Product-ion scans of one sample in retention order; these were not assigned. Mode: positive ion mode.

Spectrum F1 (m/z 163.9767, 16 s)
```text
mz:86.0158; i:24
mz:96.9267; i:37
mz:103.0032; i:24
mz:104.0418; i:110
mz:105.8710; i:14
mz:120.9612; i:84
mz:127.0366; i:21
mz:142.0368; i:13
mz:163.9756; i:999
```

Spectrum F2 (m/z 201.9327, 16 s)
```text
mz:104.0118; i:36
mz:116.8930; i:22
mz:126.0198; i:54
mz:137.0566; i:42
mz:140.9085; i:32
mz:172.1072; i:22
mz:201.9315; i:999
```

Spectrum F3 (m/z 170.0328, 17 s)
```text
mz:91.0529; i:40
mz:124.0231; i:35
mz:124.0858; i:42
mz:124.9362; i:35
mz:147.0425; i:52
mz:151.0491; i:83
mz:152.0278; i:328
mz:152.0694; i:151
mz:170.0361; i:999
```

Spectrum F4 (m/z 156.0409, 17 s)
```text
mz:110.0412; i:54
mz:110.0693; i:926
mz:111.0548; i:51
mz:111.9797; i:33
mz:112.0831; i:70
mz:138.0734; i:80
mz:139.0476; i:89
mz:156.0412; i:999
```

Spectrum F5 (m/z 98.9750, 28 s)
```text
mz:97.9886; i:28
mz:98.9749; i:999
```

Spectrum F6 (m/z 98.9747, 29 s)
```text
mz:98.0607; i:41
mz:98.9751; i:999
mz:99.0579; i:57
```

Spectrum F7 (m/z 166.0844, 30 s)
```text
mz:84.9582; i:51
mz:103.0539; i:39
mz:107.0467; i:43
mz:120.0796; i:999
mz:121.0836; i:134
mz:123.0440; i:241
mz:124.0256; i:44
mz:131.0448; i:37
mz:149.0580; i:57
mz:166.0856; i:360
```

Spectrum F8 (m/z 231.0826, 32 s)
```text
mz:85.0274; i:392
mz:90.9022; i:81
mz:105.0444; i:78
mz:116.9866; i:181
mz:131.0835; i:69
mz:132.0961; i:100
mz:162.9681; i:94
mz:184.0750; i:118
mz:188.0995; i:103
mz:231.0836; i:999
```

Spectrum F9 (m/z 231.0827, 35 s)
```text
mz:85.0263; i:354
mz:132.1014; i:149
mz:143.0002; i:131
mz:160.9867; i:149
mz:162.9758; i:106
mz:173.0271; i:103
mz:185.1245; i:103
mz:197.1546; i:128
mz:201.9746; i:128
mz:231.0825; i:999
```

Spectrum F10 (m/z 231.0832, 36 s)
```text
mz:85.0279; i:121
mz:126.0295; i:94
mz:132.9630; i:109
mz:140.0672; i:74
mz:143.1143; i:84
mz:143.9958; i:89
mz:188.9804; i:89
mz:189.0127; i:89
mz:191.0184; i:62
mz:231.0808; i:999
```

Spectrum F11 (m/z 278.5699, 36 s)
```text
mz:98.9735; i:563
mz:130.0517; i:201
mz:132.1042; i:201
mz:158.9951; i:999
mz:177.0060; i:461
mz:195.0152; i:410
mz:219.0098; i:260
mz:231.0429; i:166
mz:237.0289; i:380
mz:248.0527; i:265
```

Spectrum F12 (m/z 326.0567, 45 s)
```text
mz:181.0579; i:85
mz:211.0379; i:85
mz:214.9821; i:100
mz:239.0281; i:102
mz:257.0763; i:113
mz:261.0084; i:79
mz:277.0045; i:74
mz:282.0312; i:85
mz:307.2594; i:85
mz:326.0548; i:999
```

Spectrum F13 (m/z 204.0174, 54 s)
```text
mz:98.9746; i:999
mz:132.9601; i:175
mz:139.9689; i:157
mz:140.0009; i:152
mz:158.9714; i:207
mz:158.9987; i:290
mz:163.0286; i:230
mz:163.9668; i:175
mz:176.9913; i:276
mz:181.0272; i:350
```

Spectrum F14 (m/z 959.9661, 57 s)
```text
mz:132.9913; i:149
mz:486.8275; i:93
mz:500.4211; i:124
mz:542.7663; i:93
mz:772.8210; i:115
mz:832.8959; i:96
mz:842.9949; i:105
mz:922.0001; i:174
mz:957.9934; i:233
mz:959.9605; i:999
```

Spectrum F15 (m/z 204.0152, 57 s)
```text
mz:98.9757; i:999
mz:116.9866; i:321
mz:144.9800; i:186
mz:145.0069; i:198
mz:158.0085; i:190
mz:158.9710; i:523
mz:158.9978; i:333
mz:176.9828; i:198
mz:177.0074; i:365
mz:195.0169; i:202
```

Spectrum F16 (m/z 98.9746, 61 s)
```text
mz:97.9895; i:24
mz:98.0449; i:13
mz:98.9493; i:54
mz:98.9742; i:999
```

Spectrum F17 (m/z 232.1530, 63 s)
```text
mz:139.9981; i:138
mz:150.9684; i:189
mz:186.0561; i:126
mz:190.9604; i:161
mz:191.9720; i:126
mz:195.0825; i:153
mz:203.9987; i:138
mz:208.9741; i:130
mz:209.0369; i:118
mz:232.1566; i:999
```

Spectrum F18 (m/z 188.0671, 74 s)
```text
mz:98.9688; i:196
mz:115.9641; i:90
mz:141.9588; i:179
mz:146.0223; i:93
mz:146.9958; i:196
mz:148.9461; i:90
mz:161.0117; i:148
mz:168.9838; i:90
mz:170.8769; i:100
mz:188.0704; i:999
```

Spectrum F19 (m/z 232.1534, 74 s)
```text
mz:85.0285; i:113
mz:132.9604; i:169
mz:163.0429; i:99
mz:173.9346; i:113
mz:186.0048; i:99
mz:189.9742; i:138
mz:191.9598; i:92
mz:194.9473; i:81
mz:219.1132; i:106
mz:232.1501; i:999
```

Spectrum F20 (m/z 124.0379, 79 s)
```text
mz:79.0352; i:47
mz:112.0221; i:134
mz:124.0379; i:999
```

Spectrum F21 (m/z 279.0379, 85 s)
```text
mz:83.0816; i:101
mz:158.9956; i:999
mz:177.0069; i:693
mz:195.0186; i:192
mz:203.0847; i:82
mz:217.1181; i:88
mz:219.0126; i:173
mz:233.9854; i:104
mz:236.9525; i:88
mz:237.0057; i:88
```

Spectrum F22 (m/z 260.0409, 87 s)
```text
mz:98.9748; i:999
mz:116.9839; i:157
mz:134.9971; i:129
mz:140.0021; i:339
mz:158.9954; i:611
mz:177.0055; i:985
mz:178.0089; i:119
mz:183.0487; i:140
mz:186.9285; i:143
mz:201.0062; i:140
```

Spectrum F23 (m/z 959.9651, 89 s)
```text
mz:395.4860; i:87
mz:452.8225; i:71
mz:755.8181; i:63
mz:792.2610; i:63
mz:801.7361; i:74
mz:803.2255; i:76
mz:922.0068; i:71
mz:957.9982; i:237
mz:958.3342; i:63
mz:959.9670; i:999
```

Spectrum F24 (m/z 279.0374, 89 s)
```text
mz:98.9741; i:999
mz:143.9988; i:137
mz:158.9974; i:269
mz:166.9475; i:146
mz:177.0067; i:871
mz:190.1969; i:137
mz:191.0015; i:192
mz:195.0121; i:356
mz:234.1310; i:141
mz:235.0936; i:160
```

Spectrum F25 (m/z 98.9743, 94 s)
```text
mz:79.2904; i:84
mz:80.9268; i:74
mz:98.9744; i:999
```

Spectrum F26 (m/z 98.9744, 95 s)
```text
mz:97.9866; i:38
mz:98.9745; i:999
```

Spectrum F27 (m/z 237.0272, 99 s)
```text
mz:98.9763; i:187
mz:118.9180; i:143
mz:132.9594; i:139
mz:158.9924; i:710
mz:177.0059; i:999
mz:191.0244; i:113
mz:195.0176; i:809
mz:213.9637; i:117
mz:225.9473; i:113
mz:237.0281; i:395
```

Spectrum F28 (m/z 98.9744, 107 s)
```text
mz:90.3685; i:40
mz:98.9751; i:999
```

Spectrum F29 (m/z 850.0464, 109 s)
```text
mz:431.9714; i:72
mz:675.6655; i:84
mz:676.9883; i:86
mz:699.8645; i:77
mz:751.7380; i:79
mz:767.1333; i:72
mz:807.8272; i:91
mz:808.0040; i:999
mz:808.9916; i:118
mz:850.0344; i:246
```

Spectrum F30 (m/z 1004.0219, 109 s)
```text
mz:276.0927; i:108
mz:464.2343; i:225
mz:572.1398; i:108
mz:659.9825; i:126
mz:759.8757; i:220
mz:770.7948; i:112
mz:943.9869; i:999
mz:944.9835; i:158
mz:945.0208; i:239
mz:983.3827; i:126
```

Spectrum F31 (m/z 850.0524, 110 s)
```text
mz:230.9252; i:127
mz:237.9723; i:123
mz:417.3132; i:111
mz:498.8463; i:127
mz:563.9774; i:123
mz:616.3858; i:131
mz:808.0023; i:999
mz:809.0074; i:428
mz:838.7268; i:115
mz:850.0480; i:575
```

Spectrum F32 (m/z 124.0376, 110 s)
```text
mz:80.0513; i:123
mz:80.0924; i:39
mz:124.0372; i:999
```

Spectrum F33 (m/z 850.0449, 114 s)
```text
mz:129.0513; i:83
mz:339.9388; i:83
mz:439.9950; i:106
mz:563.9339; i:83
mz:591.2834; i:80
mz:646.7626; i:78
mz:808.0053; i:999
mz:809.0477; i:96
mz:809.9985; i:99
mz:850.0493; i:327
```

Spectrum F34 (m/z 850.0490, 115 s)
```text
mz:226.9160; i:92
mz:383.0321; i:70
mz:477.4987; i:95
mz:655.9719; i:114
mz:675.9435; i:70
mz:675.9769; i:75
mz:690.9225; i:78
mz:724.5869; i:81
mz:807.9995; i:999
mz:809.0070; i:114
```

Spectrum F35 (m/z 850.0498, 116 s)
```text
mz:563.9689; i:145
mz:612.7424; i:83
mz:652.9919; i:80
mz:675.9828; i:174
mz:729.8213; i:103
mz:771.6700; i:100
mz:807.9952; i:999
mz:809.0067; i:313
mz:810.0337; i:83
mz:850.0594; i:222
```

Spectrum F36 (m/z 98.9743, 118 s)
```text
mz:80.9437; i:21
mz:98.9749; i:999
```

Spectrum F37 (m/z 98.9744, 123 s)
```text
mz:97.9662; i:22
mz:98.9747; i:999
```

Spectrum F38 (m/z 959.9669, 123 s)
```text
mz:248.9147; i:46
mz:420.3669; i:67
mz:466.9138; i:62
mz:537.9782; i:51
mz:589.7693; i:48
mz:835.2454; i:51
mz:921.9999; i:87
mz:945.7190; i:53
mz:957.9903; i:78
mz:959.9639; i:999
```

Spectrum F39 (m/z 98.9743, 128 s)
```text
mz:78.0028; i:37
mz:90.9480; i:36
mz:98.9746; i:999
```

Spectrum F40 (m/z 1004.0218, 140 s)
```text
mz:84.0842; i:202
mz:84.9012; i:80
mz:474.4246; i:84
mz:688.7766; i:84
mz:922.0453; i:135
mz:943.8367; i:89
mz:943.9868; i:999
mz:944.1917; i:105
mz:944.9304; i:84
mz:945.0211; i:223
```

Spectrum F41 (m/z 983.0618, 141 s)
```text
mz:112.9936; i:54
mz:319.9300; i:66
mz:710.1121; i:59
mz:789.9957; i:118
mz:790.9896; i:60
mz:835.8145; i:47
mz:922.0140; i:999
mz:923.0004; i:166
mz:924.0037; i:80
mz:964.6456; i:54
```

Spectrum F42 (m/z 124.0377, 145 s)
```text
mz:79.0523; i:58
mz:96.0447; i:82
mz:111.0051; i:43
mz:124.0380; i:999
```

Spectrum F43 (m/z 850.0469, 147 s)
```text
mz:236.9549; i:72
mz:317.9241; i:55
mz:653.9553; i:47
mz:657.0015; i:80
mz:675.9918; i:51
mz:692.7327; i:63
mz:807.7197; i:76
mz:808.0013; i:999
mz:809.0063; i:114
mz:850.0498; i:296
```

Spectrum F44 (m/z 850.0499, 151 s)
```text
mz:210.9208; i:92
mz:221.9415; i:78
mz:352.9707; i:78
mz:613.8280; i:63
mz:646.3385; i:102
mz:675.9764; i:146
mz:698.5598; i:68
mz:807.9971; i:999
mz:809.0132; i:139
mz:850.0452; i:238
```

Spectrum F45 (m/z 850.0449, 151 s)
```text
mz:230.9280; i:105
mz:246.9990; i:73
mz:356.2072; i:67
mz:499.3226; i:59
mz:543.9582; i:77
mz:750.8370; i:61
mz:808.0043; i:999
mz:808.9908; i:65
mz:813.0172; i:67
mz:850.0366; i:224
```

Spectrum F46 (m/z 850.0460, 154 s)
```text
mz:180.0191; i:108
mz:245.9353; i:145
mz:388.9916; i:130
mz:563.9629; i:126
mz:655.9974; i:123
mz:675.9620; i:149
mz:681.8427; i:123
mz:808.0117; i:999
mz:809.0110; i:256
mz:850.0540; i:546
```

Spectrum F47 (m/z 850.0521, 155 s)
```text
mz:175.9869; i:81
mz:254.9662; i:74
mz:319.9403; i:99
mz:340.9222; i:81
mz:359.9001; i:74
mz:543.9470; i:74
mz:808.0000; i:999
mz:808.7967; i:89
mz:809.0096; i:113
mz:850.0508; i:353
```

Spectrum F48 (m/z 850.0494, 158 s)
```text
mz:173.8013; i:187
mz:227.0764; i:108
mz:324.9302; i:118
mz:573.8341; i:118
mz:675.9793; i:379
mz:680.8046; i:138
mz:693.9960; i:118
mz:740.9489; i:118
mz:808.0071; i:999
mz:808.9994; i:231
```

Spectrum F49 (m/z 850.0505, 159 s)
```text
mz:83.0198; i:82
mz:245.9344; i:115
mz:248.9146; i:76
mz:492.3372; i:73
mz:543.9446; i:70
mz:563.9572; i:109
mz:699.9033; i:88
mz:808.0045; i:999
mz:809.0018; i:297
mz:850.0446; i:336
```

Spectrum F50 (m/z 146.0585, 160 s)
```text
mz:84.9589; i:164
mz:98.9749; i:999
mz:99.9767; i:142
mz:102.0259; i:65
mz:116.9873; i:276
mz:121.0119; i:76
mz:128.9979; i:74
mz:130.9751; i:68
mz:142.9824; i:96
mz:146.0573; i:74
```

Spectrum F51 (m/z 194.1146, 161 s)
```text
mz:89.0612; i:93
mz:109.9854; i:100
mz:132.9585; i:754
mz:135.0413; i:121
mz:136.9304; i:118
mz:148.9718; i:159
mz:150.9668; i:145
mz:174.9733; i:283
mz:184.0566; i:114
mz:194.1165; i:999
```

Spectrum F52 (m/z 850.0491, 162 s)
```text
mz:136.0555; i:119
mz:220.1131; i:99
mz:431.9532; i:107
mz:600.4317; i:127
mz:604.9917; i:119
mz:668.3879; i:127
mz:675.9907; i:119
mz:808.0046; i:999
mz:809.0031; i:166
mz:850.0480; i:432
```

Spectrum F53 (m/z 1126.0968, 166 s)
```text
mz:132.0813; i:41
mz:140.0693; i:42
mz:146.0611; i:71
mz:188.0690; i:470
mz:189.0705; i:116
mz:205.0959; i:999
mz:206.0977; i:171
mz:796.8763; i:38
mz:922.0093; i:410
mz:923.0056; i:141
```

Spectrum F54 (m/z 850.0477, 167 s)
```text
mz:246.9156; i:62
mz:347.0091; i:66
mz:432.9370; i:81
mz:434.2846; i:70
mz:460.9832; i:70
mz:517.4050; i:64
mz:559.5525; i:62
mz:808.0044; i:999
mz:808.9848; i:126
mz:809.0165; i:122
```

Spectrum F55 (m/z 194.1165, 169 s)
```text
mz:114.9943; i:103
mz:116.9309; i:94
mz:122.0716; i:85
mz:125.0355; i:103
mz:135.0418; i:133
mz:171.9909; i:121
mz:174.9674; i:87
mz:178.9617; i:121
mz:181.9991; i:103
mz:194.1147; i:999
```

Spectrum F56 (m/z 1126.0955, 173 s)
```text
mz:130.0616; i:79
mz:146.0588; i:76
mz:188.0408; i:79
mz:188.0706; i:531
mz:189.0692; i:112
mz:190.0788; i:60
mz:205.0971; i:999
mz:206.1015; i:170
mz:922.0198; i:587
mz:922.9938; i:79
```

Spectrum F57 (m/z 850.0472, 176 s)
```text
mz:82.9510; i:109
mz:175.9844; i:113
mz:248.9275; i:157
mz:411.1288; i:165
mz:431.9485; i:129
mz:455.9287; i:145
mz:624.0378; i:109
mz:733.1927; i:113
mz:808.0043; i:999
mz:850.0400; i:532
```

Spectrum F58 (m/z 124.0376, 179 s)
```text
mz:80.0480; i:63
mz:84.9600; i:41
mz:94.0173; i:67
mz:96.0439; i:80
mz:111.9848; i:45
mz:113.9599; i:82
mz:124.0383; i:999
```

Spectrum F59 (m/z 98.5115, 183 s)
```text
mz:87.0034; i:999
mz:96.0015; i:507
```

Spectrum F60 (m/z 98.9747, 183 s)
```text
mz:77.9968; i:70
mz:87.0017; i:314
mz:88.0047; i:70
mz:96.0186; i:67
mz:98.9740; i:999
```

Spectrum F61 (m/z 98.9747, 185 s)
```text
mz:87.0030; i:158
mz:87.0235; i:49
mz:96.0085; i:146
mz:98.9734; i:999
```

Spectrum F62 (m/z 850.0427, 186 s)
```text
mz:236.9663; i:153
mz:368.1943; i:117
mz:430.8563; i:107
mz:543.3683; i:110
mz:759.2176; i:121
mz:772.8843; i:167
mz:777.9741; i:135
mz:807.9980; i:999
mz:808.9927; i:249
mz:850.0505; i:743
```

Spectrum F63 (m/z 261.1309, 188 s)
```text
mz:98.9737; i:593
mz:116.9832; i:183
mz:158.0126; i:201
mz:158.9957; i:370
mz:177.0083; i:785
mz:195.0175; i:321
mz:201.0174; i:187
mz:219.0199; i:201
mz:237.0316; i:178
mz:261.1291; i:999
```

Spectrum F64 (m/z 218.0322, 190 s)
```text
mz:98.9745; i:693
mz:155.9687; i:212
mz:158.0115; i:181
mz:158.9945; i:999
mz:159.9918; i:175
mz:173.9826; i:300
mz:177.0056; i:968
mz:194.9378; i:212
mz:195.0174; i:768
mz:212.9938; i:181
```

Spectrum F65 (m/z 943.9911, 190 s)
```text
mz:421.3422; i:155
mz:433.9520; i:141
mz:457.8348; i:141
mz:573.4564; i:179
mz:577.0892; i:189
mz:640.9698; i:146
mz:786.4988; i:146
mz:807.4515; i:160
mz:813.2472; i:193
mz:943.9919; i:999
```

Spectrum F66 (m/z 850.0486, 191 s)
```text
mz:227.9297; i:100
mz:411.9516; i:74
mz:494.0044; i:83
mz:543.9446; i:74
mz:643.9420; i:71
mz:675.9735; i:147
mz:788.0078; i:71
mz:808.0062; i:999
mz:808.9905; i:133
mz:850.0551; i:339
```

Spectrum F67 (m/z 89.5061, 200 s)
```text
mz:76.9969; i:43
mz:77.9976; i:400
mz:82.9931; i:45
mz:86.0054; i:102
mz:87.0037; i:999
mz:88.0029; i:53
```

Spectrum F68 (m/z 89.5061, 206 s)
```text
mz:77.9979; i:328
mz:78.0330; i:94
mz:82.9970; i:77
mz:86.0050; i:147
mz:87.0032; i:999
```

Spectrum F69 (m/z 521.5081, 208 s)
```text
mz:136.0648; i:187
mz:141.0835; i:120
mz:200.9538; i:117
mz:271.8804; i:130
mz:498.4892; i:999
mz:507.3898; i:150
mz:507.4949; i:207
mz:507.9972; i:210
mz:511.0124; i:130
mz:519.9383; i:147
```

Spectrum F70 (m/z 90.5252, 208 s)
```text
mz:77.9995; i:429
mz:79.0161; i:116
mz:81.9357; i:45
mz:87.0038; i:999
mz:88.0043; i:123
mz:88.0221; i:89
```

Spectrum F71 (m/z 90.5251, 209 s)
```text
mz:77.9986; i:323
mz:79.0149; i:73
mz:83.0007; i:94
mz:87.0032; i:999
mz:88.0225; i:150
```

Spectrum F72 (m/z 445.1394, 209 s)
```text
mz:116.0163; i:165
mz:138.0546; i:165
mz:162.0234; i:889
mz:215.1325; i:185
mz:242.1588; i:180
mz:255.0889; i:210
mz:316.0943; i:799
mz:354.8769; i:170
mz:370.1027; i:305
mz:445.1379; i:999
```

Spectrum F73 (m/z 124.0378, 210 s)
```text
mz:83.0586; i:33
mz:99.9493; i:36
mz:100.0347; i:41
mz:101.0238; i:37
mz:106.0243; i:25
mz:113.9615; i:194
mz:114.9616; i:28
mz:124.0382; i:999
```

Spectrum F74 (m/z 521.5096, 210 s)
```text
mz:256.1107; i:157
mz:339.9327; i:157
mz:348.9461; i:181
mz:377.4666; i:152
mz:386.6574; i:157
mz:475.3228; i:157
mz:498.4892; i:999
mz:498.5483; i:205
mz:507.4966; i:947
mz:518.7307; i:176
```

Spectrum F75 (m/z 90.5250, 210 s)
```text
mz:77.9978; i:280
mz:82.9968; i:107
mz:87.0026; i:999
mz:88.0228; i:101
```

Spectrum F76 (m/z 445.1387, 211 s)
```text
mz:144.0128; i:299
mz:162.0231; i:606
mz:168.0441; i:229
mz:213.0692; i:361
mz:231.0465; i:179
mz:316.0880; i:509
mz:317.1003; i:369
mz:370.1044; i:276
mz:429.4566; i:167
mz:445.1335; i:999
```

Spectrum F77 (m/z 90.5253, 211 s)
```text
mz:77.9982; i:264
mz:78.4988; i:88
mz:82.9953; i:107
mz:86.7140; i:72
mz:87.0025; i:999
```

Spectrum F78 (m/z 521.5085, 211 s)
```text
mz:95.0136; i:153
mz:136.0558; i:158
mz:424.4783; i:162
mz:445.2796; i:145
mz:489.4813; i:178
mz:498.4969; i:999
mz:498.9129; i:170
mz:507.5003; i:680
mz:516.4985; i:153
mz:519.2709; i:203
```

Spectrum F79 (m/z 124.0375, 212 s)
```text
mz:96.0439; i:45
mz:99.9476; i:35
mz:103.9555; i:27
mz:113.9638; i:206
mz:124.0380; i:999
```

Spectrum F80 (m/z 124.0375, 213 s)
```text
mz:78.0332; i:24
mz:90.9445; i:28
mz:113.9617; i:240
mz:124.0387; i:999
```

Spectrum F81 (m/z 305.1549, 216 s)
```text
mz:83.0447; i:69
mz:85.0458; i:76
mz:116.0126; i:89
mz:140.9996; i:71
mz:162.0216; i:74
mz:187.0840; i:69
mz:214.0941; i:71
mz:220.0660; i:76
mz:303.1870; i:64
mz:305.1548; i:999
```

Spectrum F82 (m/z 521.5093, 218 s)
```text
mz:150.9698; i:133
mz:199.0233; i:162
mz:327.1298; i:150
mz:360.1428; i:138
mz:480.4792; i:138
mz:498.4928; i:999
mz:500.1055; i:146
mz:507.5095; i:465
mz:508.4200; i:146
mz:510.5010; i:142
```

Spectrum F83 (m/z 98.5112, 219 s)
```text
mz:77.9999; i:340
mz:85.9988; i:446
mz:87.0032; i:999
mz:96.0107; i:627
mz:97.0098; i:383
```

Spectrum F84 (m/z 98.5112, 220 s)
```text
mz:77.9979; i:729
mz:87.0027; i:999
mz:91.8630; i:412
mz:95.0117; i:333
mz:95.9966; i:507
mz:96.0108; i:428
```

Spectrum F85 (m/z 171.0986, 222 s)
```text
mz:104.0075; i:140
mz:109.9875; i:182
mz:128.9867; i:215
mz:130.9907; i:131
mz:131.9273; i:140
mz:148.0183; i:126
mz:149.0012; i:103
mz:160.0423; i:159
mz:160.0646; i:135
mz:171.0986; i:999
```

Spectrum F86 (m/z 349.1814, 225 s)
```text
mz:150.9800; i:100
mz:222.1182; i:134
mz:230.0174; i:93
mz:234.1267; i:125
mz:234.9899; i:93
mz:260.0440; i:100
mz:269.0495; i:96
mz:279.1111; i:137
mz:284.9938; i:96
mz:349.1820; i:999
```

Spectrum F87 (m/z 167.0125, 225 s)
```text
mz:84.9592; i:999
mz:118.0379; i:152
mz:120.0803; i:239
mz:122.0945; i:101
mz:124.9785; i:110
mz:125.9830; i:561
mz:130.0507; i:120
mz:143.9976; i:621
mz:149.9398; i:92
mz:164.0247; i:180
```

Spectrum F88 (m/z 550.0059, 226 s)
```text
mz:95.0090; i:111
mz:115.9578; i:267
mz:489.0026; i:102
mz:498.5395; i:135
mz:510.4924; i:123
mz:526.5021; i:132
mz:526.9968; i:999
mz:527.4944; i:215
mz:528.0140; i:118
mz:539.6756; i:168
```

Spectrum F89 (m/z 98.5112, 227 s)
```text
mz:87.0009; i:999
mz:89.0014; i:357
mz:90.9901; i:517
```

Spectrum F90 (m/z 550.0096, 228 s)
```text
mz:115.9588; i:318
mz:215.1240; i:138
mz:299.9395; i:195
mz:517.9988; i:161
mz:526.4975; i:352
mz:526.9955; i:999
mz:527.5110; i:198
mz:531.5160; i:232
mz:538.4951; i:187
mz:547.7012; i:240
```

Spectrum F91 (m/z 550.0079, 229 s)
```text
mz:115.9581; i:268
mz:131.0012; i:161
mz:147.0845; i:144
mz:328.9471; i:124
mz:459.0215; i:127
mz:509.4099; i:121
mz:526.9922; i:999
mz:531.4995; i:215
mz:546.7512; i:144
mz:547.2623; i:198
```

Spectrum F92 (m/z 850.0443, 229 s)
```text
mz:238.0192; i:124
mz:326.0452; i:96
mz:407.6761; i:96
mz:461.9012; i:114
mz:562.8921; i:130
mz:693.9854; i:114
mz:756.3905; i:99
mz:808.0028; i:999
mz:808.9950; i:105
mz:850.0521; i:433
```

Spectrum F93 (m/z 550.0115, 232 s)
```text
mz:115.9642; i:342
mz:133.9702; i:148
mz:175.9858; i:127
mz:321.9349; i:137
mz:398.9065; i:134
mz:519.5044; i:205
mz:526.5106; i:449
mz:527.0000; i:999
mz:527.4857; i:161
mz:536.2630; i:174
```

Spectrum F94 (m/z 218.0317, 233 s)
```text
mz:98.9743; i:601
mz:134.9160; i:212
mz:148.0195; i:292
mz:158.9978; i:999
mz:177.0029; i:707
mz:177.9939; i:265
mz:194.7821; i:248
mz:195.0175; i:283
mz:199.0217; i:230
mz:205.9616; i:221
```

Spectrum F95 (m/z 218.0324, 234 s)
```text
mz:132.9619; i:459
mz:134.9614; i:643
mz:140.0043; i:436
mz:141.0028; i:356
mz:156.9892; i:310
mz:158.0092; i:539
mz:176.9664; i:345
mz:177.0044; i:872
mz:186.9759; i:368
mz:195.0184; i:999
```

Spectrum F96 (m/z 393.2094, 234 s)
```text
mz:81.0682; i:117
mz:88.0370; i:122
mz:129.0998; i:156
mz:168.0232; i:146
mz:214.0958; i:141
mz:281.1152; i:146
mz:322.7897; i:127
mz:352.0256; i:141
mz:390.9516; i:136
mz:393.2100; i:999
```

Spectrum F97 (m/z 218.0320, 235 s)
```text
mz:98.9792; i:377
mz:131.9741; i:245
mz:134.9638; i:226
mz:158.0109; i:254
mz:158.9990; i:999
mz:162.9939; i:302
mz:177.0097; i:500
mz:195.0006; i:660
mz:195.9671; i:311
mz:215.0366; i:283
```

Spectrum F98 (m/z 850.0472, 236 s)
```text
mz:118.8864; i:197
mz:269.0027; i:130
mz:552.8592; i:154
mz:637.3970; i:142
mz:671.8402; i:138
mz:679.9637; i:182
mz:723.7689; i:154
mz:807.9956; i:999
mz:809.0065; i:336
mz:850.0539; i:794
```

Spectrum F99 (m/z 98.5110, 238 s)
```text
mz:87.0045; i:967
mz:96.0060; i:999
```

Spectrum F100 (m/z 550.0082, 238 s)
```text
mz:115.9606; i:267
mz:117.9622; i:177
mz:167.0120; i:118
mz:218.9397; i:138
mz:296.1770; i:143
mz:442.4920; i:132
mz:519.5067; i:118
mz:526.9950; i:999
mz:527.4897; i:149
mz:531.9993; i:168
```

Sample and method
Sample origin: Mus musculus
Acquired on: maXis
This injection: health: autism spectrum disorder model
Title: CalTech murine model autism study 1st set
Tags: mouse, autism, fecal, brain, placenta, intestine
